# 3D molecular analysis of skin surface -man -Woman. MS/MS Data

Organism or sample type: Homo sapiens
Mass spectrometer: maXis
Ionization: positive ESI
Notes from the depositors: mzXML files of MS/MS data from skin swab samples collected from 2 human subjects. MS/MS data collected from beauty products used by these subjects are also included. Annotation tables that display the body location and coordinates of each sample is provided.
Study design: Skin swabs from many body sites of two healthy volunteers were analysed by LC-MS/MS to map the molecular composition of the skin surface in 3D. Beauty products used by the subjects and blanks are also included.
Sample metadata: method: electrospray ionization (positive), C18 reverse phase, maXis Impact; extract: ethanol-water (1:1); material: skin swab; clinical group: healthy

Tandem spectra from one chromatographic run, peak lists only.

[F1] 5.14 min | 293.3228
> 116.1066 34
> 142.1211 42
> 160.1348 100
> 161.1427 45
> 172.8655 45
> 175.9665 39
> 178.0208 39
> 226.0168 40
> 237.1083 33
> 271.1165 38
> 273.2177 39
> 274.2183 33
> 279.2200 33
> 291.2015 34

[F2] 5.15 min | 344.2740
> 162.0137 52
> 240.2294 52
> 257.0892 74
> 267.1403 74
> 290.1685 100
> 303.0122 54
> 304.2848 76
> 305.1705 96
> 306.2735 67
> 309.1883 70
> 311.1298 65
> 327.2080 87
> 342.1510 81
> 342.2614 57

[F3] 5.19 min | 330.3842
> 97.9514 34
> 174.9964 37
> 189.1084 33
> 211.2025 57
> 243.2265 31
> 264.2665 45
> 269.1704 35
> 281.2954 32
> 294.2787 100
> 295.2959 31
> 296.2747 31
> 312.3043 34
> 313.2887 32
> 323.1532 49

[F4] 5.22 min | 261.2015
> 135.0564 72
> 136.0828 86
> 150.9214 67
> 180.9506 93
> 217.9004 95
> 223.0890 95
> 242.1353 84
> 244.0931 91
> 244.1180 100

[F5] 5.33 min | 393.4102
> 110.0762 47
> 113.1263 37
> 128.0615 37
> 139.8976 35
> 211.2026 37
> 213.0516 42
> 268.2739 39
> 278.2167 35
> 281.0318 34
> 291.2441 53
> 324.7399 34
> 335.3044 100
> 336.2973 36
> 349.6639 36

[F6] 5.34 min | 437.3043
> 143.0692 89
> 185.0260 68
> 187.1025 82
> 198.8746 62
> 247.0806 66
> 267.1469 61
> 268.0616 100
> 269.1443 80
> 321.1745 73
> 348.3480 95
> 377.1076 93
> 392.0648 88
> 398.2396 84
> 417.9031 80

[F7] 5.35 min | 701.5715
> 143.0954 41
> 340.0599 41
> 393.3006 49
> 415.2550 55
> 437.0622 34
> 437.1950 100
> 463.2827 38
> 516.2866 39
> 540.3483 35
> 585.2818 36
> 678.6699 44
> 684.5144 40
> 699.4044 44
> 699.7380 41

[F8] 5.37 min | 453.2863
> 107.9715 77
> 152.0482 64
> 183.1066 90
> 191.0537 73
> 254.0736 92
> 267.1503 77
> 325.3608 63
> 326.2300 68
> 367.1963 82
> 425.3070 68
> 437.2705 73
> 441.1991 79
> 451.2633 68
> 451.3553 100

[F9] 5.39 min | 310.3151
> 84.8689 17
> 140.9115 35
> 141.9623 100
> 142.8290 53
> 190.9326 27
> 194.0690 32
> 196.1369 55
> 251.1732 50
> 268.2688 77
> 272.8856 60
> 277.1889 77
> 295.1832 67
> 299.0798 25
> 308.2724 35

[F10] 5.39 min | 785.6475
> 187.9173 38
> 203.0241 24
> 215.8609 25
> 278.1306 26
> 303.1163 31
> 371.2608 24
> 371.3260 25
> 433.2600 29
> 437.1907 100
> 468.9109 25
> 472.9442 24
> 563.2426 25
> 581.9026 25
> 692.9383 27

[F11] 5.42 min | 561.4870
> 178.1670 38
> 237.9212 33
> 265.1408 37
> 269.1771 33
> 277.1657 32
> 324.9409 33
> 363.0251 33
> 424.8843 28
> 445.3005 35
> 495.2943 31
> 499.1503 28
> 528.9835 29
> 558.3099 38
> 559.3206 100

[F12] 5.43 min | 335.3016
> 128.0617 36
> 135.0104 77
> 199.0517 68
> 235.0632 49
> 235.8968 100
> 236.0741 42
> 263.9273 64
> 265.1475 83
> 267.1342 47
> 276.1531 89
> 317.2039 58
> 333.2075 75
> 335.2993 81

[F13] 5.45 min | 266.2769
> 130.0829 71
> 152.9872 73
> 169.0542 73
> 177.9363 65
> 180.9350 100
> 181.1813 51
> 191.1420 55
> 202.0842 62
> 218.9243 75
> 227.1560 69
> 236.1049 42
> 247.0593 71

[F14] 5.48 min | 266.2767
> 77.9843 35
> 140.9848 65
> 177.9015 65
> 192.8291 59
> 237.1176 100

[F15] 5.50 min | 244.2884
> 97.0124 41
> 120.0832 34
> 145.0204 29
> 161.9773 34
> 183.1799 46
> 189.1605 36
> 201.1796 35
> 205.0792 36
> 205.1505 44
> 215.0022 30
> 226.2178 41
> 227.1941 100
> 228.2013 48
> 229.0279 30

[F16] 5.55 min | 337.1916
> 91.0583 59
> 157.9164 65
> 159.9836 92
> 222.9285 65
> 239.0857 67
> 258.2583 53
> 263.1678 55
> 279.0604 68
> 290.3380 55
> 292.0086 62
> 294.7251 55
> 326.1650 70
> 335.1895 53
> 335.2199 100

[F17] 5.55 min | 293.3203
> 140.1071 20
> 160.1316 100
> 161.1335 14
> 177.1351 18
> 202.7717 11
> 222.1448 18
> 236.1655 13
> 236.9337 14
> 248.8981 14
> 255.1211 12
> 276.7847 15
> 277.8019 16
> 278.6982 9
> 291.1456 11

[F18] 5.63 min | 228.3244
> 105.0350 58
> 107.0822 71
> 115.0456 100
> 127.1131 90
> 151.0414 50
> 157.0550 33
> 185.1181 83
> 185.1642 69
> 186.9529 65
> 197.1052 65
> 200.9652 83
> 211.0841 69

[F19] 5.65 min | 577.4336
> 83.0982 12
> 125.0953 15
> 290.1552 12
> 311.1218 100
> 312.1274 58
> 313.1199 13
> 313.1516 13
> 321.8170 15
> 372.2200 12
> 380.0659 14
> 550.3536 14
> 559.3720 12
> 575.3237 14
> 575.6649 14

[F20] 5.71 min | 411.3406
> 137.1249 67
> 144.0875 71
> 157.1249 63
> 184.9450 81
> 212.8660 88
> 258.2778 69
> 269.1250 83
> 289.0750 54
> 289.1258 100
> 311.1056 56
> 330.1667 87
> 364.8740 67
> 396.1381 87
> 409.3642 77

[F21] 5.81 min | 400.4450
> 113.0586 59
> 129.0543 30
> 201.0978 79
> 257.8525 24
> 281.2458 67
> 282.2512 71
> 289.0884 38
> 291.1525 71
> 293.1695 38
> 339.8968 100
> 343.1421 38
> 392.7509 61
> 397.7832 44
> 398.2080 36

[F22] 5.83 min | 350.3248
> 76.0773 20
> 109.0973 20
> 127.0729 23
> 140.0364 100
> 211.1046 18
> 211.1942 22
> 218.1680 18
> 237.1026 19
> 249.7595 23
> 253.9121 29
> 264.1150 23
> 292.2065 21
> 307.2604 24
> 311.1349 17

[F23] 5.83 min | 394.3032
> 107.9654 52
> 214.1105 81
> 229.1276 54
> 246.1810 66
> 258.9052 51
> 274.9476 57
> 286.0147 57
> 291.1495 40
> 325.1709 51
> 326.1333 49
> 354.9459 69
> 374.0693 100
> 385.6967 81
> 392.2358 54

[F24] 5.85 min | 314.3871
> 106.9834 67
> 149.0670 68
> 191.8632 83
> 193.0530 71
> 230.8898 86
> 238.1423 70
> 262.2746 71
> 267.2284 84
> 272.2581 95
> 296.2893 78
> 297.2951 100
> 298.3130 71
> 301.1621 71
> 312.1587 73

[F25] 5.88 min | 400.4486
> 77.9649 44
> 162.9928 45
> 249.8974 46
> 318.1254 60
> 330.9187 36
> 333.1887 36
> 336.3307 64
> 339.1503 46
> 362.1759 40
> 375.8526 45
> 376.7018 40
> 383.6819 35
> 391.6983 35
> 398.3388 100

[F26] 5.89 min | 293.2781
> 86.0996 20
> 105.9095 5
> 115.9201 7
> 115.9694 24
> 141.0981 19
> 146.0670 16
> 160.1329 100
> 160.1775 4
> 161.1309 19
> 162.1225 21
> 206.1262 22
> 214.1363 18
> 273.2108 34
> 274.2182 16

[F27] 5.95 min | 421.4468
> 118.9693 47
> 136.9408 60
> 151.1122 54
> 214.0898 52
> 227.1375 57
> 253.0657 52
> 258.0984 47
> 266.1461 78
> 270.9232 46
> 289.1491 52
> 299.1967 64
> 316.2189 67
> 318.2724 100
> 419.2588 53

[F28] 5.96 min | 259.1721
> 101.9519 66
> 102.9469 68
> 140.1071 72
> 154.8904 70
> 179.9963 94
> 182.0901 55
> 192.9450 68
> 208.0105 100
> 211.0258 64
> 241.2722 64
> 256.2986 85
> 257.2480 91

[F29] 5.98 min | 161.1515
> 135.9413 46
> 146.0816 96
> 155.1456 100

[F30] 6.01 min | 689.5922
> 294.2505 33
> 325.9782 39
> 337.2292 34
> 365.1436 36
> 391.2457 34
> 405.2313 39
> 428.1224 32
> 459.1204 36
> 563.4832 59
> 571.3279 32
> 585.1470 38
> 597.1213 33
> 687.3130 59
> 687.4125 100

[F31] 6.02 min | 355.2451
> 135.0034 65
> 137.9627 85
> 142.9361 49
> 180.0579 69
> 193.9582 68
> 238.1330 72
> 246.2276 46
> 295.1833 60
> 313.1787 100
> 321.9098 55
> 331.1943 69
> 332.1909 55
> 352.3970 65
> 353.1707 49

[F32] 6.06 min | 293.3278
> 81.9432 30
> 142.1234 37
> 143.8774 41
> 158.1168 29
> 160.1312 100
> 184.9830 35
> 194.9100 24
> 253.1326 40
> 273.0765 29
> 273.2147 29
> 274.2221 31
> 291.1482 40
> 291.1847 43
> 291.2208 25

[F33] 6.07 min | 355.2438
> 135.0033 47
> 142.9373 79
> 233.7742 43
> 299.8546 42
> 314.1787 68
> 317.2035 42
> 323.1247 45
> 331.1880 70
> 332.1963 57
> 338.6633 45
> 339.2841 72
> 353.1964 100
> 353.2690 69
> 353.3089 49

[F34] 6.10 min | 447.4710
> 136.9229 35
> 217.1052 51
> 254.0196 31
> 295.8571 42
> 319.1274 36
> 322.3026 45
> 326.1724 36
> 344.2932 34
> 344.3375 32
> 427.7522 33
> 432.0845 32
> 444.2346 36
> 444.3562 33
> 445.3073 100

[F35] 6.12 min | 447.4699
> 107.0842 37
> 127.1467 28
> 191.9375 40
> 245.9872 35
> 249.1463 26
> 251.1417 25
> 351.1270 33
> 378.9726 29
> 381.1218 29
> 385.9229 26
> 406.1354 26
> 430.2333 26
> 445.3144 100
> 445.7373 28

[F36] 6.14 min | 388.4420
> 132.0988 82
> 136.9244 93
> 184.9393 71
> 204.1056 78
> 245.1668 91
> 262.1904 73
> 283.2575 84
> 283.2845 87
> 286.0511 91
> 318.2070 69
> 327.2979 98
> 327.9894 100
> 350.2296 93
> 386.9121 78

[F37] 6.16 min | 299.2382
> 77.9983 42
> 169.0330 46
> 213.9615 56
> 238.2494 53
> 239.2313 64
> 247.1555 49
> 249.8941 49
> 254.1176 64
> 257.1547 41
> 257.2495 100
> 276.1889 67
> 276.9633 40
> 289.1456 47
> 297.1314 41

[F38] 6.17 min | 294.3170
> 99.1007 52
> 142.1186 55
> 143.1215 52
> 160.1310 100
> 161.1257 71
> 177.1244 66
> 219.2123 49
> 227.9568 65
> 246.1086 51
> 253.0086 49
> 255.2323 52
> 275.1284 57
> 277.0958 68
> 289.7075 49

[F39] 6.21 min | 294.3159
> 91.0545 25
> 121.1059 28
> 135.0056 23
> 137.0736 40
> 142.8979 24
> 148.1185 21
> 160.1337 100
> 161.1411 21
> 191.0014 23
> 221.1496 25
> 225.2372 25
> 248.9705 19
> 275.2310 21
> 278.2268 20

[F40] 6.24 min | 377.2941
> 149.9818 4
> 166.9133 5
> 167.9484 4
> 220.7828 6
> 228.0232 5
> 270.7628 5
> 297.2379 100
> 298.2439 12
> 335.1387 6
> 335.1715 4
> 337.1599 5
> 340.1958 6
> 375.1026 7
> 375.2462 4

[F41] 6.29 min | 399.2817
> 97.1046 36
> 132.9879 25
> 142.9384 25
> 157.0950 33
> 199.1667 26
> 267.1601 34
> 283.2572 100
> 284.2705 29
> 301.9984 28
> 313.2573 26
> 316.9167 29
> 356.9015 27
> 376.7061 27
> 397.3192 27

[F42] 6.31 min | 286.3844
> 87.0680 42
> 100.0760 53
> 122.9655 62
> 146.1176 53
> 150.0866 85
> 167.1010 75
> 215.0546 58
> 227.1765 70
> 228.0621 87
> 230.0015 55
> 268.2930 50
> 270.3111 100
> 270.7398 57
> 277.2484 37

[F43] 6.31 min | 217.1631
> 129.9623 76
> 135.0033 100
> 135.0449 100
> 161.1991 40
> 174.9991 43
> 177.0028 95
> 201.0046 67

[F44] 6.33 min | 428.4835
> 93.0765 17
> 127.0750 16
> 209.0394 16
> 236.9003 17
> 288.7165 22
> 309.2761 100
> 309.3181 18
> 310.2766 23
> 357.4355 21
> 366.1332 16
> 372.8692 19
> 377.2973 21
> 409.7830 21
> 426.3788 17

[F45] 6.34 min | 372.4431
> 99.9249 46
> 283.2572 100
> 284.2650 68
> 292.3185 43
> 292.7643 46
> 293.9197 43
> 296.1620 52
> 309.2761 46
> 310.3013 73
> 331.1400 42
> 348.1589 44
> 354.3347 43
> 355.2930 59
> 356.2083 40

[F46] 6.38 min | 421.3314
> 177.1088 7
> 193.8778 5
> 275.7661 6
> 278.8113 5
> 289.2914 9
> 318.3210 6
> 327.7412 5
> 341.2651 100
> 342.0813 5
> 342.2665 31
> 343.2750 11
> 375.2205 6
> 378.9611 5
> 419.2590 5

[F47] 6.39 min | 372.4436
> 87.9690 35
> 114.0553 44
> 138.0632 36
> 254.2131 40
> 258.7128 46
> 267.8956 35
> 283.1342 44
> 283.2625 100
> 311.3196 35
> 323.0497 39
> 345.6792 39
> 354.3571 35
> 355.2830 35
> 370.3718 37

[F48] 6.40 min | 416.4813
> 125.8397 85
> 224.0828 90
> 297.2754 79
> 298.2848 83
> 319.2811 100
> 325.2600 77
> 333.2832 96
> 335.1131 92
> 344.7177 96
> 346.8046 83
> 351.1465 92
> 365.3223 88
> 375.3591 81
> 414.3513 77

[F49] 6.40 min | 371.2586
> 109.1012 66
> 183.1307 74
> 201.0356 39
> 250.1429 39
> 283.2602 100
> 285.8022 44
> 307.8776 48
> 310.2985 53
> 329.1908 40
> 341.0955 45
> 351.2770 40
> 368.4325 42
> 369.1540 47
> 369.1755 69

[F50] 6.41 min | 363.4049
> 134.9986 73
> 150.9312 62
> 177.1034 24
> 195.0931 93
> 257.2424 45
> 279.0970 100
> 340.8125 27
> 340.9558 56
> 345.1575 35
> 346.8713 55
> 348.9052 42
> 349.9133 87
> 361.2435 80
> 361.3510 75

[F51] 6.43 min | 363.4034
> 78.0546 73
> 169.0538 73
> 172.8942 68
> 176.7857 44
> 195.1273 100
> 209.9579 61
> 227.0534 66
> 232.0759 47
> 237.0562 70
> 303.2338 47
> 304.1979 61
> 327.9066 42
> 361.1085 56
> 361.2336 78

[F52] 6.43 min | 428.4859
> 123.1156 22
> 147.1150 22
> 149.1275 26
> 176.8862 27
> 251.9684 22
> 264.8684 24
> 273.1286 21
> 309.2803 100
> 310.2761 76
> 331.1831 21
> 369.1616 28
> 386.4231 24
> 391.1393 23
> 410.3144 23

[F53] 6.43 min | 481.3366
> 135.0148 27
> 147.1199 22
> 176.7910 24
> 179.0711 28
> 223.1351 23
> 225.1467 26
> 241.1387 66
> 283.2620 100
> 351.0867 28
> 374.0993 34
> 422.1811 22
> 425.1916 26
> 447.3074 28
> 464.8129 25

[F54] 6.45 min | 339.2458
> 138.0703 69
> 142.9383 100
> 142.9415 85
> 200.8553 66
> 236.1780 55
> 292.8938 71
> 293.1356 63
> 300.9654 32
> 301.1380 74
> 337.0810 63
> 337.2697 54

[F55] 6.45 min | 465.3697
> 119.0867 9
> 144.8840 9
> 147.0742 15
> 176.9844 11
> 195.1990 9
> 212.9589 10
> 223.9729 10
> 311.3794 9
> 357.1083 9
> 385.2910 100
> 386.2962 32
> 462.2986 11
> 463.2618 10
> 463.3132 23

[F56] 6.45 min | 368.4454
> 130.9990 60
> 142.9456 65
> 167.1860 88
> 209.1459 93
> 269.1250 100
> 283.2616 65
> 301.1460 75
> 327.1940 53
> 331.1582 70
> 336.2655 49
> 339.1251 81
> 353.2045 58
> 355.2231 53
> 366.1561 70

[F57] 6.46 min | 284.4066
> 92.9115 25
> 96.9203 47
> 111.1121 55
> 119.0954 95
> 125.1131 100
> 135.0427 63
> 167.1397 57
> 196.1844 73
> 205.0566 78
> 239.1537 65
> 243.1772 70
> 260.1135 62
> 268.2997 58
> 282.1909 48

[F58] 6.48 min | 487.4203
> 89.1261 37
> 142.0285 46
> 236.1501 40
> 247.0242 37
> 265.1372 36
> 311.2560 36
> 311.2946 47
> 363.1536 39
> 406.1730 38
> 407.2365 36
> 407.3293 100
> 408.3414 86
> 435.0590 47
> 485.2645 38

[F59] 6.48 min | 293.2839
> 91.0089 26
> 142.1281 6
> 153.1221 20
> 159.0587 9
> 160.1314 100
> 160.8581 6
> 161.1359 18
> 162.9343 8
> 165.0826 17
> 235.0536 21
> 273.2152 14
> 276.0765 12
> 291.1013 12
> 291.1930 19

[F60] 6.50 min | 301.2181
> 97.1006 100
> 134.0408 90
> 167.9922 62
> 212.2275 66
> 235.8904 80
> 281.0452 34
> 284.0355 90
> 289.0646 56

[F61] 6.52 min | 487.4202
> 99.1250 26
> 157.1176 27
> 170.2024 24
> 195.1242 24
> 213.2177 41
> 310.0329 24
> 383.1686 25
> 407.3353 100
> 408.3428 61
> 410.3396 25
> 485.2867 80
> 485.5387 26
> 485.7097 30
> 485.7796 46

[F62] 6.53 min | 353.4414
> 114.1277 36
> 137.1274 44
> 304.7022 55
> 309.0666 31
> 309.3185 34
> 313.2835 97
> 314.2905 36
> 337.2738 41
> 341.9384 52
> 351.1286 33
> 351.1920 35
> 351.2442 35
> 351.2741 38
> 351.3427 100

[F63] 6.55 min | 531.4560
> 132.9834 15
> 133.0884 24
> 140.0696 15
> 166.0918 15
> 213.2192 16
> 257.2447 30
> 265.1572 15
> 283.1790 26
> 451.3652 100
> 452.3729 40
> 498.7729 21
> 529.3485 19
> 529.4647 27
> 529.8112 31

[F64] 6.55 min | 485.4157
> 154.9624 63
> 202.0728 66
> 281.2491 92
> 331.2235 66
> 335.2666 70
> 338.1768 70
> 365.1289 67
> 390.2196 72
> 411.1458 75
> 446.0991 69
> 461.7599 67
> 474.3001 100
> 482.8148 92
> 483.8735 72

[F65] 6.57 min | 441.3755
> 102.0987 79
> 121.0643 84
> 267.1959 100
> 280.0788 76
> 281.1555 68
> 315.1797 65
> 340.3303 66
> 341.3310 79
> 347.1904 76
> 365.2313 66
> 390.7069 66
> 434.3667 100
> 438.2550 100
> 438.7406 66

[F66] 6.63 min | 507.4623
> 95.0839 42
> 111.0766 50
> 126.0767 51
> 127.0348 45
> 155.0641 38
> 216.0633 41
> 227.0750 44
> 243.1278 45
> 284.0897 45
> 302.1752 48
> 395.0857 40
> 421.2167 100
> 475.1372 51
> 477.8172 42

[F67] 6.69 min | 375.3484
> 169.1911 56
> 184.0475 52
> 240.2380 63
> 262.2164 52
> 265.1440 62
> 277.1392 68
> 284.1798 65
> 297.2483 83
> 315.0171 79
> 321.2138 62
> 331.2557 60
> 333.1381 62
> 353.1294 100
> 357.1946 51

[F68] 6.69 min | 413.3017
> 117.0886 98
> 133.0888 67
> 158.1116 100
> 283.2580 100
> 285.0795 88
> 313.9055 80
> 321.8597 69
> 333.3052 71
> 346.2343 78
> 371.1418 98
> 394.1521 96
> 397.3053 75
> 411.3484 94
> 411.3888 78

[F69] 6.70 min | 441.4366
> 165.0955 67
> 209.1141 65
> 236.8787 74
> 250.0926 65
> 253.1228 73
> 283.2681 74
> 309.2818 56
> 315.1787 59
> 349.9432 58
> 380.8965 76
> 409.2563 59
> 439.3075 62
> 439.3520 100
> 439.8415 67

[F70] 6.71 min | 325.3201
> 98.9863 48
> 125.0954 52
> 154.9673 52
> 193.0393 62
> 201.1810 73
> 218.2063 53
> 223.2439 53
> 242.2162 67
> 247.2405 62
> 250.9527 65
> 267.1505 55
> 285.2845 100
> 301.1173 49
> 323.2504 49

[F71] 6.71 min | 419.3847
> 124.0116 33
> 149.1910 23
> 226.9549 23
> 230.1316 27
> 289.1631 27
> 304.9694 24
> 311.3058 29
> 327.9252 24
> 329.2346 24
> 353.1185 25
> 365.3684 25
> 377.4289 34
> 407.4501 35
> 417.3749 100

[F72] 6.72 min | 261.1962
> 140.0908 65
> 165.1596 26
> 201.9709 71
> 217.1494 90
> 222.1244 18
> 231.1531 87
> 235.2859 100
> 259.0747 63
> 259.1612 55

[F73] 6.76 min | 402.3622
> 110.0761 82
> 115.0754 84
> 157.1023 77
> 192.8953 67
> 211.0753 54
> 258.1751 100
> 283.2709 70
> 283.9080 75
> 290.1855 77
> 358.9114 67
> 393.2986 59
> 399.2846 56
> 399.3204 62
> 399.3535 85

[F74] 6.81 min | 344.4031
> 155.0189 40
> 156.1060 57
> 208.9324 37
> 233.0955 56
> 264.9718 40
> 282.9260 22
> 283.0465 62
> 283.2680 100
> 284.2866 48
> 298.8969 30
> 298.9622 40
> 325.2129 47
> 326.2939 54
> 328.0865 49

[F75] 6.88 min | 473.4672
> 135.0033 86
> 141.0272 100
> 144.0754 98
> 251.2046 76
> 253.9306 88
> 267.0948 86
> 270.9770 88
> 297.2070 69
> 323.7294 90
> 325.9315 80
> 354.2183 85
> 365.7864 71
> 419.2180 83
> 454.3318 76

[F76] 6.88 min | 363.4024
> 112.1232 41
> 133.0796 37
> 158.9659 33
> 195.1193 54
> 232.0764 39
> 244.0030 33
> 281.2053 37
> 281.2425 100
> 282.2481 28
> 318.1787 41
> 345.1982 33
> 361.1429 36
> 361.2110 32
> 361.3794 31

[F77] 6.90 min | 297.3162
> 103.0723 54
> 117.1016 46
> 135.0081 44
> 135.1145 65
> 199.1669 50
> 218.1093 40
> 245.2265 54
> 257.2406 100
> 281.2479 94
> 295.1083 40
> 295.1766 51

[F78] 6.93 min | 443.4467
> 248.1548 57
> 319.0989 86
> 323.2070 47
> 351.6987 96
> 363.3170 63
> 367.9325 88
> 376.9609 47
> 383.1812 96
> 384.1580 59
> 386.9438 49
> 399.3604 100
> 441.2157 90
> 441.2724 94
> 441.3578 61

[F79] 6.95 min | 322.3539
> 97.0731 63
> 116.8733 62
> 120.9569 28
> 134.8368 68
> 139.1125 63
> 166.7975 63
> 179.1216 23
> 191.8988 100
> 223.1959 67
> 230.0889 77
> 269.1312 60
> 293.1658 78
> 311.1122 63
> 320.2549 53

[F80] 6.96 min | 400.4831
> 124.1245 54
> 135.0841 38
> 148.1063 48
> 177.1324 34
> 230.1674 49
> 274.2446 37
> 283.2679 39
> 311.2946 100
> 312.2876 48
> 335.1202 43
> 339.2478 39
> 349.7010 59
> 374.9003 47
> 398.3625 45

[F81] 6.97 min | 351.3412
> 127.8837 71
> 162.9243 58
> 172.0737 55
> 182.8185 58
> 257.1052 65
> 295.2720 73
> 298.9799 81
> 299.7787 88
> 304.7397 59
> 307.1727 62
> 313.2917 100
> 323.2785 65
> 324.1807 61
> 349.2678 61

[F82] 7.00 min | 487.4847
> 158.9612 78
> 235.1762 73
> 281.1858 60
> 288.9027 71
> 308.9475 56
> 353.2422 62
> 380.8854 85
> 385.1654 60
> 421.1564 55
> 440.6731 100
> 458.2902 73
> 466.2093 82
> 485.2723 64
> 485.7797 69

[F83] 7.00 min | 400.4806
> 125.0977 48
> 148.0485 52
> 170.9534 39
> 254.1976 35
> 259.1582 44
> 269.2428 37
> 283.2585 39
> 306.1871 41
> 311.2936 100
> 312.2912 38
> 326.1657 34
> 366.8688 35
> 380.3225 37
> 398.3913 38

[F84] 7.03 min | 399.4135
> 129.0161 45
> 197.1278 42
> 228.0596 66
> 249.8477 55
> 262.9134 85
> 273.1095 53
> 291.0681 57
> 295.0845 51
> 311.2890 77
> 312.2932 100
> 325.8639 64
> 365.0911 50
> 369.1669 46
> 379.1824 47

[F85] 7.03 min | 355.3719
> 125.9873 100
> 143.0861 100
> 189.0130 77
> 216.9238 74
> 219.1717 80
> 264.9824 66
> 271.8908 72
> 281.2526 79
> 295.2931 67
> 313.2841 67
> 314.1035 77
> 325.2248 72
> 331.3030 72
> 338.3454 66

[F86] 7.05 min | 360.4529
> 120.1401 70
> 136.0088 96
> 184.0667 78
> 191.0291 52
> 195.0880 90
> 209.1317 100
> 267.2742 76
> 268.0328 28
> 268.7989 30
> 268.8315 18
> 300.7758 48
> 343.2937 74
> 358.2565 40
> 358.3394 44

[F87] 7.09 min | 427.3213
> 111.0598 74
> 133.0868 70
> 209.0512 40
> 226.9341 81
> 230.2254 75
> 231.2925 32
> 261.1868 100
> 304.9488 96
> 322.2960 66
> 325.3074 85
> 338.1734 74
> 341.9016 53
> 377.2166 53
> 425.2912 58

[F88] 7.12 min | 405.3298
> 80.8894 19
> 113.1011 24
> 176.8364 19
> 238.8679 18
> 295.2008 18
> 321.2537 18
> 325.2638 100
> 326.2705 38
> 327.2724 20
> 339.2245 21
> 347.2613 26
> 382.1876 21
> 403.2437 20
> 403.3876 18

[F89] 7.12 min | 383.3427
> 107.0700 100
> 124.9953 48
> 135.0012 67
> 169.1293 46
> 181.0501 43
> 187.0250 79
> 297.1357 45
> 302.1371 46
> 303.2836 55
> 323.2684 48
> 326.7986 61
> 350.3609 63
> 381.2623 72
> 381.3828 63

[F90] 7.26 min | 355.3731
> 97.0675 71
> 99.0656 75
> 100.0822 79
> 142.1143 96
> 268.0134 60
> 282.2715 62
> 288.9246 78
> 294.7907 62
> 297.6780 65
> 313.3075 81
> 332.2984 65
> 338.3421 69
> 353.3087 74
> 353.3219 100

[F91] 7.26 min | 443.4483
> 123.1204 100
> 175.1417 84
> 200.0020 75
> 213.7934 82
> 215.1777 73
> 232.1194 82
> 245.8941 80
> 247.0218 58
> 258.9149 78
> 268.1698 82
> 311.2851 80
> 351.1026 58
> 378.3345 75
> 402.3453 76
